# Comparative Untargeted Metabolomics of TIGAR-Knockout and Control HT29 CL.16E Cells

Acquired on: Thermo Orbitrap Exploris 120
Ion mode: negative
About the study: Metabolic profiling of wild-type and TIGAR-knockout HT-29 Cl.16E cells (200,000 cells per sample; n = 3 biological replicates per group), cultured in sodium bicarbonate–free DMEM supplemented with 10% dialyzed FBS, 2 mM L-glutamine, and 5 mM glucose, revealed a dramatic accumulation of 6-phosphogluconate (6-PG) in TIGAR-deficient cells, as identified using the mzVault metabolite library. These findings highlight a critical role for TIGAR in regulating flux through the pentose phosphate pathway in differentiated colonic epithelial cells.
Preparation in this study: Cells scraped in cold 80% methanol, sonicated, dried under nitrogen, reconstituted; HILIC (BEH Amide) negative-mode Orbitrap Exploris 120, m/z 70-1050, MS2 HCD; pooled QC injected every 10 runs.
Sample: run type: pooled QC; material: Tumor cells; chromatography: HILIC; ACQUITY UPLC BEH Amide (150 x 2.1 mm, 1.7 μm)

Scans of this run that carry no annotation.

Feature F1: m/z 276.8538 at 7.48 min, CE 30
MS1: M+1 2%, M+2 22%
M/Z	Rel. Int. [%]
56.9958	5
202.0788	9
203.0860	4
220.8871	100
238.8977	3

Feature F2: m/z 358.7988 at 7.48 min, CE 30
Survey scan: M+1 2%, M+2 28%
M/Z	Rel. Int. [%]
201.0703	3
202.0788	18
203.0859	8
220.8871	100
236.8610	14
238.8965	2

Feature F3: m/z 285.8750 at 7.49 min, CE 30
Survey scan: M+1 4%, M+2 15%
M/Z	Rel. Int. [%]
177.2220	3
184.2343	3
188.9401	11
201.0710	10
202.0788	100
203.0862	48
204.9135	8
206.9498	5
228.9326	6

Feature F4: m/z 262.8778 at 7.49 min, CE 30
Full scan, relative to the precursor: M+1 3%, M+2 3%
M/Z	Rel. Int. [%]
56.9959	10
134.0478	5
147.0677	56
201.0718	12
202.0788	99
203.0863	49
204.9132	100
205.9175	13
206.9118	100
222.8857	16
222.9247	5
224.9232	7
233.0870	3

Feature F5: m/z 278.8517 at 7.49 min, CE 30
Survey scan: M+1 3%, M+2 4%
M/Z	Rel. Int. [%]
56.9959	7
159.0093	4
201.0708	10
202.0788	68
203.0862	33
220.8870	55
220.9129	4
221.8909	10
222.8857	100
222.9124	6
238.8591	2
238.8938	2
240.8961	3
240.9230	2
276.8974	3

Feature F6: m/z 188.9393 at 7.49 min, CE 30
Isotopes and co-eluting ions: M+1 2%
M/Z	Rel. Int. [%]
56.9957	79
106.1127	12
150.9475	64
188.9398	100

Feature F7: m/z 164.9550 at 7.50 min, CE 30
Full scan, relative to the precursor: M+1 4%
M/Z	Rel. Int. [%]
41.9986	1
56.9958	2
98.9633	19
99.9676	1
121.0294	3
149.0098	3
164.9549	100

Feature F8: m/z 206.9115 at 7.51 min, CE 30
M/Z	Rel. Int. [%]
56.9958	62
58.0207	3
74.9675	4
80.0115	4
84.9911	4
201.0712	14
202.0788	100
203.0863	48
206.9116	71

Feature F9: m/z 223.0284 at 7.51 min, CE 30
M/Z	Rel. Int. [%]
56.9958	94
72.9698	12
74.9680	11
80.0117	5
95.9861	2
126.0562	5
201.0711	11
202.0553	4
202.0788	65
203.0860	28
223.0284	100

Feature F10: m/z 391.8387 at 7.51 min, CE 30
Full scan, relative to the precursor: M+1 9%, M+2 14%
M/Z	Rel. Int. [%]
188.9399	13
201.0721	15
202.0788	100
203.0867	49
204.9141	9
206.9500	6
310.8381	4
310.8788	38
326.8535	5
328.8885	4

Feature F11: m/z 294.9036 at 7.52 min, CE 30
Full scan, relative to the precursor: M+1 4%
M/Z	Rel. Int. [%]
188.9393	82
197.0940	4
201.0708	11
202.0788	100
202.1022	6
203.0862	45
206.9501	44
212.9225	3
236.8590	4
238.8605	13
238.8990	8
266.9515	3
294.9036	6

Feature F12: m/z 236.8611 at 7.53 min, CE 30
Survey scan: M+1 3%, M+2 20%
M/Z	Rel. Int. [%]
59.0139	3
60.9930	9
72.9697	100
95.9859	15
116.9284	9
198.9366	5
201.0711	9
202.0788	51
203.0864	27
236.8612	65

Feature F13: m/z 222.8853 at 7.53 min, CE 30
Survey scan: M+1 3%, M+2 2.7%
M/Z	Rel. Int. [%]
56.9958	100
60.9930	3
72.9697	19
74.9680	17
80.0115	3
126.0562	3
156.9430	2
201.0712	12
202.0788	76
203.0858	38
222.8855	100

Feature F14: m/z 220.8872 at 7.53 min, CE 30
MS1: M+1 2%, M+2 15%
M/Z	Rel. Int. [%]
56.9957	82
59.0138	4
59.9853	2
60.9932	2
72.9697	27
80.0117	4
95.9857	4
178.9831	2
201.0707	2
202.0788	13
203.0858	6
220.8871	100

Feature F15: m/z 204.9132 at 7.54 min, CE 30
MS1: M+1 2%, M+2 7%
M/Z	Rel. Int. [%]
56.9958	72
59.0139	3
72.9697	4
80.0118	3
178.9335	2
201.0704	2
202.0788	12
203.0860	6
204.9132	100

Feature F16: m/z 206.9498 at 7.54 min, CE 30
M/Z	Rel. Int. [%]
51.9437	3
56.9957	91
74.9678	5
80.0120	5
84.9910	11
96.0208	3
201.0712	15
202.0788	100
203.0862	53

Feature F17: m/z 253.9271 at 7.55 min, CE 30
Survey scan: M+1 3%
M/Z	Rel. Int. [%]
60.9931	3
71.9476	3
78.9594	3
90.9915	3
106.9862	62
107.9903	3
126.0577	3
134.9727	3
153.8792	3
154.9487	5
156.0670	10
172.9963	3
188.9394	46
196.9451	4
201.0711	13
202.0788	100
203.0863	45
204.9145	7
206.9497	34
224.1572	3
228.8950	5
253.9269	4

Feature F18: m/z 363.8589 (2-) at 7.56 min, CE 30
M/Z	Rel. Int. [%]
80.1331	3
97.5652	3
152.3599	3
188.9387	28
201.0709	13
202.0788	100
203.0860	41
204.9132	25
206.9508	14
258.1595	3
280.8834	6
294.9031	37
294.9423	3
310.8773	29
312.9138	32
326.8528	5
328.8913	3
336.8499	3
400.8670	21
416.8419	32
432.8162	8

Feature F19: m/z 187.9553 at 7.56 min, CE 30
M/Z	Rel. Int. [%]
56.9958	100
61.0653	3
79.0233	2
81.9909	7
162.9609	7

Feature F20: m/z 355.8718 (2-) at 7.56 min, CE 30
M/Z	Rel. Int. [%]
76.6129	4
90.5881	3
115.4045	3
129.4654	3
162.9597	4
188.9396	54
201.0717	15
202.0788	100
202.1021	5
203.0869	57
204.9136	18
205.8234	3
206.9501	24
211.4015	3
294.9037	36
310.8783	28
312.9149	27
400.8674	67
416.8419	42
416.9057	4
522.8068	4

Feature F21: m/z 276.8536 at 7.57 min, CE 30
M/Z	Rel. Int. [%]
56.9960	4
201.0714	8
202.0554	3
202.0788	59
203.0866	27
220.8873	100
237.9338	4
238.8981	3

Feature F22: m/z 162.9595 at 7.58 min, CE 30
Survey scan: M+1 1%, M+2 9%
M/Z	Rel. Int. [%]
56.9958	100
80.0118	4
96.9662	5
122.9676	36
140.9781	44
162.9587	41

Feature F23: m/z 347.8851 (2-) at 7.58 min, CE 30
M/Z	Rel. Int. [%]
93.7151	3
107.1295	3
188.9394	51
201.0711	8
202.0552	6
202.0788	95
203.0861	48
206.9501	27
232.9382	3
264.9092	4
294.9031	49
312.9143	35
320.8741	6
400.8676	100
400.9362	5
506.8293	6

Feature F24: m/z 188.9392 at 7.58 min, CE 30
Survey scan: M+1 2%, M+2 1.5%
M/Z	Rel. Int. [%]
48.9340	2
56.9958	83
80.0117	3
81.9910	3
110.0173	2
162.9605	3
188.9394	100

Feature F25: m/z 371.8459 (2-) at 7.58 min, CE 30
M/Z	Rel. Int. [%]
121.8681	3
163.4256	3
176.4247	3
188.9390	15
201.0715	14
202.0788	100
202.1019	5
202.9804	3
203.0858	50
204.9143	15
206.9502	7
220.8880	6
294.9049	5
310.8785	20
312.9162	6
326.8529	8
352.8617	3
400.8742	3
416.8395	20
432.8174	10
612.2802	3
645.8202	3

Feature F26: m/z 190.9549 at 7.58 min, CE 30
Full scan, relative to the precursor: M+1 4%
M/Z	Rel. Int. [%]
44.9982	100
56.9960	5
84.9905	33
87.0085	6
111.0090	5

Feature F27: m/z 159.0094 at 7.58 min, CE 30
M/Z	Rel. Int. [%]
66.0097	6
78.9591	100
119.0172	50
132.0320	4
133.0268	13
134.9729	6
159.0094	65

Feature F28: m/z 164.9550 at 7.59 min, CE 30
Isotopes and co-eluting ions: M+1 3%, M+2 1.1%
M/Z	Rel. Int. [%]
56.9958	21
58.9915	4
59.0139	1
80.0118	1
98.9633	22
122.9674	1
123.9712	2
124.9719	3
140.9783	4
141.9817	3
142.9828	3
149.0096	3
164.9550	100

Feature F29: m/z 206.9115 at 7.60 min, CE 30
M/Z	Rel. Int. [%]
56.9958	86
61.9063	3
84.9908	7
201.0717	13
202.0788	100
203.0862	52
206.9116	85

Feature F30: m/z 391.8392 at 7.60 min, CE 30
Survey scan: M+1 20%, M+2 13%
M/Z	Rel. Int. [%]
173.8482	3
188.9394	19
201.0708	11
202.0788	100
203.0865	46
204.9139	11
206.9507	7
294.9059	10
310.8776	54
310.9203	5
312.9164	4
328.8857	7

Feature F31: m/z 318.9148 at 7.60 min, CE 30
M/Z	Rel. Int. [%]
106.9862	48
201.0714	19
202.0788	100
203.0859	49
237.9300	4
243.0690	4
253.9277	10
262.9378	5
300.8542	5
312.2216	4

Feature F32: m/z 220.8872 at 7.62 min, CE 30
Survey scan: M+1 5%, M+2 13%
M/Z	Rel. Int. [%]
56.9958	91
59.0137	19
62.9596	3
72.9696	27
78.9589	4
80.0119	4
95.9854	3
178.9832	10
180.9255	4
198.9367	35
201.0707	13
202.0788	92
203.0862	46
220.8871	100

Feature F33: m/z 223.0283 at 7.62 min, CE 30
M/Z	Rel. Int. [%]
50.9880	2
56.9957	7
74.9678	3
126.0557	4
189.2290	2
196.9473	19
201.0713	6
202.0788	63
203.0857	29
223.0282	100

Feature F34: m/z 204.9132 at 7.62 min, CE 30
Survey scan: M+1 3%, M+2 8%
M/Z	Rel. Int. [%]
56.9958	72
58.0299	2
59.0138	20
72.9698	5
80.0118	3
99.0063	3
178.9340	1
201.0714	2
202.0788	13
203.0860	7
204.9133	100

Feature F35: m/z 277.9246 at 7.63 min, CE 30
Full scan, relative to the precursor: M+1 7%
M/Z	Rel. Int. [%]
88.9299	3
116.0520	4
171.9604	5
188.9402	10
201.0707	16
202.0788	100
203.0861	49
206.9505	8
222.8855	4
222.9276	5
228.9321	10
237.9320	29
264.0437	4

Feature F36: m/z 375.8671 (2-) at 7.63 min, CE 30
M/Z	Rel. Int. [%]
106.9868	3
188.9394	50
201.0717	4
202.0788	43
203.0865	18
204.9136	6
206.9500	19
228.9319	9
253.9276	3
294.9039	100
310.8779	32
312.9147	59
334.8957	9
350.8707	4
351.8909	4
400.8675	77
400.9345	3
416.8411	30
506.8316	13
522.8048	11
612.8001	5
628.7696	7

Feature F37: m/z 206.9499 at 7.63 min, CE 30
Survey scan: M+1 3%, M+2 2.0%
M/Z	Rel. Int. [%]
56.9958	37
84.9911	3
188.9395	5
201.0713	15
202.0788	100
203.0862	53

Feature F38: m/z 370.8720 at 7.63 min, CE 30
M/Z	Rel. Int. [%]
145.0229	3
201.0711	9
202.0788	100
202.1022	5
203.0861	49
264.9087	5
370.8716	60

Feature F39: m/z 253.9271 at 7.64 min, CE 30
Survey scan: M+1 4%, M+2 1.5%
M/Z	Rel. Int. [%]
81.9867	3
106.9862	37
109.0514	3
188.9395	15
201.0714	15
202.0552	6
202.0788	100
203.0861	58
206.9507	9

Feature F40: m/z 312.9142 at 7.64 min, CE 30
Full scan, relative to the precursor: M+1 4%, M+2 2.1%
M/Z	Rel. Int. [%]
88.1086	3
162.9610	5
188.9395	100
188.9612	3
189.9437	12
190.9438	11
201.0714	11
202.0788	92
202.1022	6
203.0865	47
204.9136	9
205.9174	4
206.9125	35
206.9499	60
207.9548	5
208.9550	6
228.9323	26
244.9073	4
256.9284	3
294.9052	5

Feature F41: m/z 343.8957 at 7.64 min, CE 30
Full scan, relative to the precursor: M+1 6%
M/Z	Rel. Int. [%]
52.9126	3
56.9959	18
188.9389	16
201.0710	12
202.0788	100
203.0861	49
204.9129	3
206.9511	11
237.9320	7
262.9194	4
294.9037	38
312.9152	25
318.8865	3

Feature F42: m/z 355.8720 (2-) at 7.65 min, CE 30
M/Z	Rel. Int. [%]
162.9605	3
188.9392	89
201.0706	11
202.0788	73
202.1018	3
203.0859	32
204.9131	28
206.9496	45
206.9720	3
294.9034	49
294.9434	3
310.8777	53
312.9143	35
328.8894	4
400.8670	100
400.9350	3
401.8714	3
416.8407	58
417.8446	5
418.8418	4
506.8328	5
522.8047	10

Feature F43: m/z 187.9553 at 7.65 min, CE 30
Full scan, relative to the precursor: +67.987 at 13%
M/Z	Rel. Int. [%]
56.9958	100
80.0119	8
81.9909	10
162.9605	6

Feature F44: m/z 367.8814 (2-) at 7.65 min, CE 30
M/Z	Rel. Int. [%]
188.9392	31
202.0788	15
203.0862	6
206.9499	13
228.9319	7
294.9035	57
310.8781	2
312.9143	35
334.8964	16
342.9025	4
386.8439	2
400.8671	100
401.8707	5
402.8712	2
506.8318	21
612.7958	9
718.7552	2

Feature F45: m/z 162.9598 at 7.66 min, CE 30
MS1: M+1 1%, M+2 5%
M/Z	Rel. Int. [%]
56.9958	100
80.0117	4
96.9662	2
122.9676	36
140.9781	44
162.9591	28

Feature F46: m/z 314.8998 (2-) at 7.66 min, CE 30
M/Z	Rel. Int. [%]
69.5565	3
77.8600	3
81.9139	3
95.5474	3
122.9505	3
151.7777	3
159.5791	3
162.9620	3
184.9425	3
188.9393	61
189.9424	4
201.0711	12
202.0788	100
203.0863	48
206.9500	42
228.9324	25
294.9035	25
312.9142	16
400.8674	76
506.8349	8
554.8756	3

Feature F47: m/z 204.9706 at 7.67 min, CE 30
M/Z	Rel. Int. [%]
56.9957	100
58.0298	5
59.0138	58
59.9853	2
72.9696	6
80.0116	6
99.0062	10
162.9592	2
164.9551	3
201.0706	5
202.0788	38
203.0863	20

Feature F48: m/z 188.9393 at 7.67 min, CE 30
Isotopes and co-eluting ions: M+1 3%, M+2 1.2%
M/Z	Rel. Int. [%]
56.9958	75
80.0119	3
81.9910	3
131.8261	2
149.9792	2
159.0604	2
162.9602	5
188.9393	100

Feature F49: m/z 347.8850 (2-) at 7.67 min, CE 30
M/Z	Rel. Int. [%]
162.9606	2
188.9393	59
202.0788	14
203.0862	8
206.9499	28
294.9036	50
312.9143	31
400.8673	100
401.8708	4
506.8322	9

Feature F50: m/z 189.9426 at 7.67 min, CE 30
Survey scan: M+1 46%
M/Z	Rel. Int. [%]
44.9982	71
56.9958	100
59.9853	2
80.0119	7
84.9907	20
162.9606	8
189.9433	7

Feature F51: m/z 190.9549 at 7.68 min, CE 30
M/Z	Rel. Int. [%]
44.9982	100
56.9959	5
84.9906	25
111.0092	3
162.9601	3

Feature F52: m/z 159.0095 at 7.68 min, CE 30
M/Z	Rel. Int. [%]
66.0097	8
78.9591	100
119.0169	70
133.0272	16
134.9737	12
156.9941	6
159.0094	92

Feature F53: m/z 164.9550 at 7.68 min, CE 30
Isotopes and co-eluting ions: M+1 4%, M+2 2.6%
M/Z	Rel. Int. [%]
56.9958	43
58.9915	9
80.0116	2
96.9690	2
98.9634	18
121.0299	1
122.9679	6
123.9711	7
124.9619	1
124.9719	5
140.9783	6
141.9821	8
142.9841	5
149.0098	4
164.9549	100

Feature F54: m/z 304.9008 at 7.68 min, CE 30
M/Z	Rel. Int. [%]
83.8686	3
84.0583	3
201.0711	11
202.0551	5
202.0788	100
203.0855	57
218.1097	2
237.9316	7
264.9092	23
304.9002	22

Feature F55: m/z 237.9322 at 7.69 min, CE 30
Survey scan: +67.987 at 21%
M/Z	Rel. Int. [%]
90.8656	3
90.9914	4
116.9292	7
188.9392	5
201.0720	15
202.0788	100
203.0861	53
206.9494	3
223.0285	41

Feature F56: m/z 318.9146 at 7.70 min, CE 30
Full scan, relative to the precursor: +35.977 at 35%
M/Z	Rel. Int. [%]
92.1111	3
106.9863	56
121.0289	2
201.0729	11
202.0788	100
203.0864	41
222.9258	2
237.9341	3
242.9176	3
253.9265	11

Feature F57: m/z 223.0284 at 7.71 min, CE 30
M/Z	Rel. Int. [%]
118.1222	2
124.9455	2
126.0555	6
196.9479	37
201.0701	9
202.0788	85
203.0867	42
223.0283	100

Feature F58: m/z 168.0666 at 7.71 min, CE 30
M/Z	Rel. Int. [%]
50.0408	96
51.9133	100
168.0688	98

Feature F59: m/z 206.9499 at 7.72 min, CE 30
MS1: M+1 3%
M/Z	Rel. Int. [%]
56.9957	10
201.0718	11
202.0788	100
203.0863	50

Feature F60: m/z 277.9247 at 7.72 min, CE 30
M/Z	Rel. Int. [%]
188.9395	10
201.0709	16
202.0788	100
203.0863	50
206.9502	5
228.9321	8
237.9322	31
